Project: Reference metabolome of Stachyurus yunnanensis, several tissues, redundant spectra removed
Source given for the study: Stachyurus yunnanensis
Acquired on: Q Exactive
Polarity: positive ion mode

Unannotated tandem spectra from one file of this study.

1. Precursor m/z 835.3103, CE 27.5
质荷比|相对强度
835.3126|1.00
175.0363|0.26
205.0468|0.16
455.1667|0.12
713.2782|0.12
189.0521|0.06
351.0969|0.05
429.1528|0.04
293.0926|0.03
425.1569|0.03
680.2397|0.03
641.2604|0.03
218.0541|0.03
232.0713|0.02
536.2047|0.02
638.2336|0.02
166.0869|0.02
415.1378|0.02
264.0900|0.02
307.1079|0.02
279.1137|0.02
237.1030|0.02
437.1601|0.02
446.1734|0.02
305.0926|0.01
681.2495|0.01
249.1026|0.01
277.0979|0.01
366.1190|0.01
281.0927|0.01
411.1419|0.01
427.1365|0.01
456.1588|0.01
519.2009|0.01
122.0603|0.01
339.1353|0.01

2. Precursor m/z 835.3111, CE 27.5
质荷比|相对强度
835.3134|1.00
175.0365|0.28
205.0472|0.22
455.1675|0.12
713.2784|0.09
189.0521|0.06
218.0553|0.04
429.1527|0.04
425.1599|0.04
232.0709|0.03
415.1391|0.03
293.0931|0.03
351.0966|0.03
680.2419|0.03
641.2602|0.03
536.2048|0.02
279.1146|0.02
307.1081|0.02
638.2333|0.02
441.1560|0.02
383.1258|0.02
411.1385|0.01
412.1530|0.01
137.0601|0.01
249.1033|0.01
166.0867|0.01
366.1220|0.01
550.2202|0.01

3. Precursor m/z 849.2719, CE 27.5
质荷比|相对强度
849.2722|1.00
175.0369|0.04
137.0599|0.03
245.2036|0.02
59.0722|0.02

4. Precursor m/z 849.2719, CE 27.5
质荷比|相对强度
849.2708|1.00
69.0739|0.16
831.2824|0.05
69.0699|0.05
175.0369|0.04
137.0593|0.04
357.7888|0.03
809.2473|0.03
386.7445|0.03
522.8504|0.03
202.8532|0.03
127.0149|0.02

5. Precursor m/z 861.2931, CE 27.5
质荷比|相对强度
861.2897|1.00
175.0365|0.96
453.1527|0.11
636.2154|0.11
439.1383|0.10
637.2283|0.08
483.1626|0.06

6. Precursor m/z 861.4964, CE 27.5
质荷比|相对强度
775.4228|1.00
861.4902|0.74
843.4833|0.16
551.2823|0.14
733.4120|0.12
465.2084|0.10
776.4261|0.08
85.0272|0.05
93.0685|0.05
79.0531|0.05
81.0688|0.05
439.1933|0.04
91.0530|0.04
763.4139|0.04

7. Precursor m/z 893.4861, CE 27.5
质荷比|相对强度
723.3915|1.00
893.4817|0.20
413.1779|0.10
551.2831|0.09
724.3965|0.05
541.2253|0.05
779.4167|0.04

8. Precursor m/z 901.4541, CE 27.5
质荷比|相对强度
901.4546|1.00
85.0288|0.02
469.2011|0.02
631.2532|0.02
97.0288|0.02
405.1366|0.01
645.2131|0.01
673.3760|0.01
73.0288|0.01
81.0341|0.01
91.0548|0.01
101.0232|0.01
103.0930|0.01
432.5217|0.01
69.0340|0.01
79.0549|0.01
81.0702|0.01
91.0392|0.01
283.1296|0.01
480.9909|0.01
530.5411|0.01

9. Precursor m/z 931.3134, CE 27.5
质荷比|相对强度
931.3130|1.00
543.1617|0.02
69.9736|0.01
175.0375|0.01
137.0600|0.01
349.1048|0.01
350.1133|0.01
529.1865|0.01
177.0550|0.01
100.9252|0.01
103.0544|0.01
879.2225|0.01
145.0277|0.01
159.0424|0.01
351.2570|0.01
559.1960|0.01
733.4493|0.01
900.9133|0.01
916.3356|0.01
113.9262|0.01
249.9762|0.01
566.9512|0.01

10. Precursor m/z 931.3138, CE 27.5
质荷比|相对强度
931.3132|1.00
159.0421|0.01
175.0371|0.01
363.1207|0.01
543.1658|0.01
103.0550|0.01
131.0494|0.01
145.0287|0.01
177.0547|0.01
171.0420|0.01
172.0499|0.01
558.1866|0.01
185.0575|0.01

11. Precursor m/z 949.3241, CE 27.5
质荷比|相对强度
949.3237|1.00
175.0364|0.18
159.0424|0.01
177.0555|0.01
185.0576|0.01
380.1238|0.01

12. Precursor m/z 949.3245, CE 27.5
质荷比|相对强度
949.3239|1.00
175.0364|0.13
399.1409|0.04
172.0493|0.02
131.0492|0.02
216.0392|0.01
103.0549|0.01
159.0421|0.01
177.0554|0.01
185.0580|0.01
145.0288|0.01
147.0442|0.01
380.1229|0.01

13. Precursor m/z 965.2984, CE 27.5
质荷比|相对强度
965.2989|1.00
530.1228|0.03
287.0443|0.03
269.0330|0.03
935.2642|0.02
741.2197|0.02
545.1481|0.02
249.0056|0.02
295.0501|0.02
210.0199|0.02
237.0093|0.02
302.7474|0.01
313.0612|0.01
330.1960|0.01
358.6820|0.01
117.9443|0.01
282.7353|0.01
225.0487|0.01

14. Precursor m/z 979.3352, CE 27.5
质荷比|相对强度
979.3349|1.00
205.0471|0.28
69.0639|0.04
429.1526|0.04
232.0710|0.04
172.0494|0.03
216.0386|0.03
175.0380|0.02
204.0405|0.01
406.1412|0.01
